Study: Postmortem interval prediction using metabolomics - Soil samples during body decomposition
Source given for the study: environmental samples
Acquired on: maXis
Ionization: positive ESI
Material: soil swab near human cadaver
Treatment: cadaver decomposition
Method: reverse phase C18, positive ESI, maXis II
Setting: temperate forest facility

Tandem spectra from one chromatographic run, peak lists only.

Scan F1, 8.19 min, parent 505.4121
TOP, >70%:
311.2961
MID, 10-30%:
312.3010, 505.4077
LOW, <10%:
125.0620, 131.0507, 133.0735, 134.0912, 177.1179, 199.1635, 219.1174, 224.1473, 262.9996, 295.2672, 313.3012, 333.2344, 391.2904, 433.2863, 503.3226

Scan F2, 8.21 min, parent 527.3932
TOP, >70%:
527.3873
MID, 10-30%:
227.1293, 245.1397, 511.4037
LOW, <10%:
97.0947, 100.0492, 179.0769, 185.0992, 227.2028, 233.1445, 265.1479, 341.2552, 341.3037, 396.2271, 411.2812, 510.3686, 512.4110, 524.3352

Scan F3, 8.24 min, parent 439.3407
TOP, >70%:
439.3411
HIGH, 30-70%:
98.9852, 379.2859
MID, 10-30%:
239.1423, 313.2786, 379.3053, 401.2062, 401.2731
LOW, <10%:
93.0686, 116.9974, 170.1412, 183.1064, 240.1433, 255.2203, 256.2426, 278.1746, 282.2825, 434.0012

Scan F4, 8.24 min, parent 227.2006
TOP, >70%:
227.2016
HIGH, 30-70%:
127.1144
MID, 10-30%:
209.1485
LOW, <10%:
149.0546

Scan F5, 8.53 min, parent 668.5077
TOP, >70%:
668.5063
MID, 10-30%:
227.1971
LOW, <10%:
119.0860, 141.0946, 145.0921, 181.1643, 189.1175, 199.1741, 228.2015, 243.1284, 256.2333, 349.1593, 371.2471, 371.2777, 443.2821, 502.4296, 649.4429, 666.4785

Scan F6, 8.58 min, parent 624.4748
TOP, >70%:
624.4763
LOW, <10%:
165.1089, 171.1425, 200.1793, 227.1900, 228.1890, 239.1148, 246.8433, 255.2341, 309.2438, 329.2841, 355.2302, 368.1971, 369.2209, 431.3410, 455.9799, 499.2922, 622.0255

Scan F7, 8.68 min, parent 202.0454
TOP, >70%:
202.0463
MID, 10-30%:
165.1337, 184.1047

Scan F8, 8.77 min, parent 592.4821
TOP, >70%:
171.1404
HIGH, 30-70%:
199.1706, 227.1998
MID, 10-30%:
115.1115, 172.1483, 173.1483, 175.1266, 255.2297, 589.4542
LOW, <10%:
98.9891, 167.0977, 205.0866, 228.2086, 251.1813, 256.2558, 397.3816, 465.3561, 575.4456

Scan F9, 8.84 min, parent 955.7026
TOP, >70%:
227.1999
MID, 10-30%:
171.1375, 228.2037, 255.2321, 283.2689, 284.2685, 359.2837, 955.6924
LOW, <10%:
199.1734, 200.1698, 229.2052, 256.2318, 347.2477, 889.6172, 890.5673, 890.6086, 890.6497, 953.6605

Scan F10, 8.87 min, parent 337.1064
TOP, >70%:
337.1091
MID, 10-30%:
106.0719, 236.8813
LOW, <10%:
225.1098, 322.8564

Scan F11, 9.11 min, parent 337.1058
TOP, >70%:
291.2406, 303.2905
HIGH, 30-70%:
250.2823

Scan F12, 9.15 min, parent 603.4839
TOP, >70%:
227.2005
MID, 10-30%:
171.1374, 228.2030, 283.2620, 412.3640
LOW, <10%:
172.1285, 172.1431, 199.1690, 255.2321, 256.2375, 284.2679, 317.1747, 413.3752, 601.4360

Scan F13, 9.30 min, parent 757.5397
TOP, >70%:
757.5380
MID, 10-30%:
755.5438
LOW, <10%:
173.1427, 175.1359, 227.1118, 227.1917, 247.1824, 271.1635, 407.3246, 412.3649, 429.3789, 446.1227, 485.3147, 597.3926, 652.4426, 712.8915, 753.5686, 754.6001

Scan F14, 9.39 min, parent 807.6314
TOP, >70%:
227.1997, 255.2323
MID, 10-30%:
171.1371, 199.1687, 228.2027, 256.2335, 283.2599, 311.2933
LOW, <10%:
172.1433, 227.1562, 281.2531, 309.2733, 312.2994, 359.2726, 387.3054, 741.5279

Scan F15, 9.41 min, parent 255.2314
TOP, >70%:
255.2315
MID, 10-30%:
102.0981, 135.1158, 238.1897
LOW, <10%:
241.2717

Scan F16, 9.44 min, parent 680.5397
TOP, >70%:
680.5377
HIGH, 30-70%:
227.2000, 255.2326
MID, 10-30%:
228.2021, 256.2343, 257.2360, 365.1363
LOW, <10%:
229.2079, 230.1888, 258.2282, 270.1830, 284.2698, 285.2506, 337.1019, 365.9829, 366.1538, 677.6099, 678.5523

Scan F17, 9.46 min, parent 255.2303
TOP, >70%:
255.2302
MID, 10-30%:
104.9831, 196.9195
LOW, <10%:
150.9823

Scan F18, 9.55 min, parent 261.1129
TOP, >70%:
261.1130
MID, 10-30%:
143.0970, 170.1299, 193.1117, 217.0190
LOW, <10%:
251.0088

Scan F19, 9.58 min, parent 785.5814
TOP, >70%:
785.5714
LOW, <10%:
227.1978, 228.2051, 233.1729, 255.1992, 255.2315, 256.2344, 307.2212, 307.2652, 557.3609, 781.5085, 781.5557, 781.6298, 782.5546, 783.5295, 783.5454, 783.6047, 783.6437

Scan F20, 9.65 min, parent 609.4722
TOP, >70%:
609.4787
HIGH, 30-70%:
591.5023
MID, 10-30%:
197.0967, 223.1210, 267.1526, 269.2057, 276.1365, 281.2596, 284.2739, 351.2210, 353.2505, 381.2318, 411.3556, 412.3767, 465.3062, 607.5705
LOW, <10%:
262.2307, 601.6282

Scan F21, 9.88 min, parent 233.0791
TOP, >70%:
233.0765
MID, 10-30%:
215.1083
LOW, <10%:
125.1188, 203.0843

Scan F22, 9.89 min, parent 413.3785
TOP, >70%:
413.3835
MID, 10-30%:
109.0688, 313.2854, 373.2477
LOW, <10%:
111.1031, 191.1487, 274.2043, 282.1397, 297.2273, 355.2730, 373.0514, 388.7902

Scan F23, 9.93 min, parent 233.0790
TOP, >70%:
233.0817
MID, 10-30%:
179.1154
LOW, <10%:
151.1308, 191.1103

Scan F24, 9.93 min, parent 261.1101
TOP, >70%:
261.1138
MID, 10-30%:
136.0834
LOW, <10%:
137.1089, 139.9899

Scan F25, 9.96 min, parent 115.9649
TOP, >70%:
115.9637
LOW, <10%:
89.9388, 91.0170, 98.9537, 105.9328

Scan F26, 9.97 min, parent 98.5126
TOP, >70%:
98.5136
MID, 10-30%:
87.0054
LOW, <10%:
87.2957, 87.9913, 90.9517

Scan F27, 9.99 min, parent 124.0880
TOP, >70%:
124.0875
HIGH, 30-70%:
113.9654, 117.9593
MID, 10-30%:
84.9637, 107.0644, 108.9623, 115.9633, 120.9867
LOW, <10%:
90.9506, 99.9211, 110.0295, 114.9654, 115.9325, 116.9702

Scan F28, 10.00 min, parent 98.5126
TOP, >70%:
87.0083
HIGH, 30-70%:
87.9995, 89.9666, 90.9369, 90.9476
